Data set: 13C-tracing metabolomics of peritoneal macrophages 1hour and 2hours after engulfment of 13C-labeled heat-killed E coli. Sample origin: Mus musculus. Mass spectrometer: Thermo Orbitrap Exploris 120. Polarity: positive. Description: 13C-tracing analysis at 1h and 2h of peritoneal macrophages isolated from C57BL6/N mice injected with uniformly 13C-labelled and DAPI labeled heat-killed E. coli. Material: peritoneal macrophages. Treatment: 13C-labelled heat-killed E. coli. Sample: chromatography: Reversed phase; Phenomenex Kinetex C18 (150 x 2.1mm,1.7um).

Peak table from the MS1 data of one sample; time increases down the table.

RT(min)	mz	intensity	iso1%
1.85	70.013	5.7e4	-
1.85	271.151	5.5e4	-
1.85	94.045	5.4e5	-
1.85	90.008	1.5e5	-
1.85	401.253	1.5e5	-
1.85	343.212	1.2e5	-
1.85	198.149	1.1e5	-
1.85	238.141	9.5e4	-
1.85	329.159	7.9e4	-
1.85	405.285	7.1e4	-
1.86	154.990	1.1e6	-
1.86	218.121	9.1e5	10
1.86	441.246	6.1e5	25
1.86	99.014	2.6e5	-
1.86	445.277	1.7e5	21
1.86	339.136	1.2e5	-
1.86	216.159	1.0e5	-
1.86	269.136	9.0e4	-
1.86	271.115	7.1e4	-
1.86	110.522	5.5e5	-
1.86	109.023	3.4e5	-
1.86	111.519	2.6e5	-
1.86	110.521	1.3e5	-
1.86	174.953	9.2e4	-
1.86	358.259	7.7e4	-
1.87	114.074	7.3e5	-
1.87	238.090	5.7e5	12
1.87	239.162	2.0e5	-
1.87	188.201	1.6e5	-
1.87	88.509	1.4e5	-
1.87	291.196	1.2e5	-
1.87	187.133	9.0e4	-
1.87	423.295	7.3e4	-
1.87	199.169	4.7e5	12
1.87	246.243	4.2e5	19
1.87	533.326	2.0e5	25
1.87	167.999	1.1e5	-
1.87	309.206	8.2e4	-
1.87	110.519	8.0e4	-
1.87	297.055	6.4e4	-
1.88	345.227	3.3e5	19
1.88	516.299	3.0e5	30
1.88	118.528	1.8e5	-
1.88	498.289	1.6e5	36
1.88	337.125	1.3e5	-
1.88	538.281	9.9e4	41
1.88	143.959	6.7e4	-
1.88	480.278	5.6e4	-
1.88	339.290	5.4e4	-
1.88	359.107	1.3e5	-
1.88	128.107	7.1e4	-
1.88	155.993	5.9e4	-
1.89	331.209	1.2e5	-
1.89	309.227	1.1e5	-
1.89	367.991	7.6e4	-
1.89	283.188	6.8e4	-
1.89	382.183	5.8e4	-
1.89	127.112	9.8e5	9
1.89	185.115	9.1e5	8
1.89	182.985	9.1e5	-
1.89	163.133	5.1e5	7
1.89	145.122	3.3e5	-
1.89	207.186	6.7e4	-
1.89	180.990	5.4e4	-
1.89	195.993	2.6e5	-
1.89	119.014	2.6e5	-
1.89	212.165	2.3e5	-
1.89	130.533	2.1e5	-
1.89	360.274	1.6e5	-
1.89	230.175	1.5e5	-
1.89	252.157	1.1e5	-
1.89	166.112	8.8e4	-
1.89	165.991	8.0e4	-
1.89	107.071	7.3e4	-
1.89	167.107	5.4e4	-
1.90	111.522	6.7e5	-
1.90	223.988	5.4e5	-
1.90	156.991	5.1e5	-
1.90	115.964	3.5e5	-
1.90	172.956	3.0e5	-
1.90	91.505	2.5e5	-
1.90	174.957	2.0e5	-
1.90	117.960	1.4e5	-
1.90	279.019	1.4e5	-
1.90	229.141	1.3e5	-
1.90	207.159	1.3e5	-
1.90	90.008	1.1e5	-
1.90	313.237	9.6e4	-
1.90	119.528	8.3e4	-
1.90	786.449	7.2e4	-
1.90	384.274	6.0e4	-
1.90	133.975	5.9e4	-
1.90	308.275	5.8e4	-
1.90	367.209	6.2e5	19
1.90	113.017	4.7e5	-
1.90	327.217	3.7e5	20
1.90	349.258	1.8e5	22
1.90	316.248	6.7e4	-
1.90	482.361	6.0e4	-
1.91	90.507	6.8e5	-
1.91	130.522	1.9e5	-
1.91	172.206	1.7e5	-
1.91	371.240	1.4e5	-
1.91	454.273	1.0e5	-
1.91	176.952	6.4e4	-
1.91	411.304	6.3e4	-
1.91	251.162	6.3e4	-
1.91	91.008	5.9e4	-
1.91	133.033	5.8e4	-
1.91	293.095	1.8e5	-
1.91	213.185	1.3e5	-
1.91	233.078	6.9e4	-
1.91	390.285	6.3e4	-
1.92	158.986	2.1e5	-
1.92	219.195	1.1e5	-
1.92	216.196	9.8e4	-
1.92	353.145	6.1e4	-
1.92	448.291	5.9e4	-
1.92	131.534	8.7e5	-
1.92	100.510	5.2e5	-
1.92	112.520	2.7e5	-
1.92	200.165	8.5e4	-
1.93	335.106	4.0e5	16
1.93	109.522	2.2e5	-
1.93	160.043	2.1e5	-
1.93	357.088	1.6e5	-
1.93	176.071	1.5e5	-
1.93	222.146	7.7e4	-
1.93	183.138	7.5e4	-
1.93	295.151	6.9e4	-
1.93	132.531	3.6e5	-
1.93	386.290	1.8e5	-
1.93	389.251	6.9e4	-
1.93	320.258	6.1e4	-
1.93	108.023	6.1e4	-
1.93	413.247	3.0e5	26
1.93	266.173	2.7e5	-
1.93	397.252	7.3e4	-
1.93	367.269	6.3e4	-
1.93	301.285	6.2e4	-
1.94	226.180	6.7e5	12
1.94	244.191	5.6e5	12
1.94	403.233	5.5e5	20
1.94	362.327	2.9e5	25
1.94	186.981	2.7e5	-
1.94	271.274	2.3e5	21
1.94	790.559	1.7e5	-
1.94	508.376	1.1e5	34
1.94	290.269	9.7e4	-
1.94	367.173	8.9e4	-
1.94	340.282	8.1e4	-
1.94	406.353	7.5e4	-
1.94	140.996	7.0e4	-
1.94	384.296	7.0e4	-
1.94	184.001	6.1e4	-
1.94	385.183	5.5e4	-
1.94	524.371	8.0e5	33
1.94	184.986	6.6e5	-
1.94	230.248	5.3e5	16
1.94	85.076	3.2e5	-
1.94	207.018	2.5e5	-
1.94	141.983	1.7e5	-
1.94	114.017	1.3e5	-
1.94	175.169	1.2e5	-
1.94	269.211	6.5e4	-
1.94	135.081	5.9e4	-
1.94	141.091	5.6e4	-
1.94	365.193	5.4e4	-
1.95	405.285	8.9e5	21
1.95	422.311	4.7e5	20
1.95	139.988	4.2e5	-
1.95	450.343	3.0e5	22
1.95	425.215	2.0e5	24
1.95	285.290	1.9e5	-
1.95	369.264	1.8e5	21
1.95	526.314	1.2e5	-
1.95	132.035	1.0e5	-
1.95	261.690	1.0e5	-
1.95	89.008	9.5e4	-
1.95	627.535	9.0e4	-
1.95	209.013	8.7e4	-
1.95	199.130	8.1e4	-
1.95	133.530	7.5e4	-
1.95	371.316	6.7e4	-
1.95	251.619	6.1e4	-
1.95	383.204	5.5e4	-
1.95	272.258	1.5e5	-
1.95	186.222	1.5e5	-
1.95	324.270	1.1e5	44
1.96	388.306	2.4e5	23
1.96	245.211	2.0e5	-
1.96	791.563	8.6e4	-
1.96	401.761	8.2e4	-
1.96	661.513	7.9e4	-
1.96	344.280	6.7e5	24
1.96	331.260	3.4e5	42
1.96	288.290	2.2e5	24
1.96	186.131	1.7e5	-
1.96	99.014	1.6e5	-
1.96	267.193	1.1e5	-
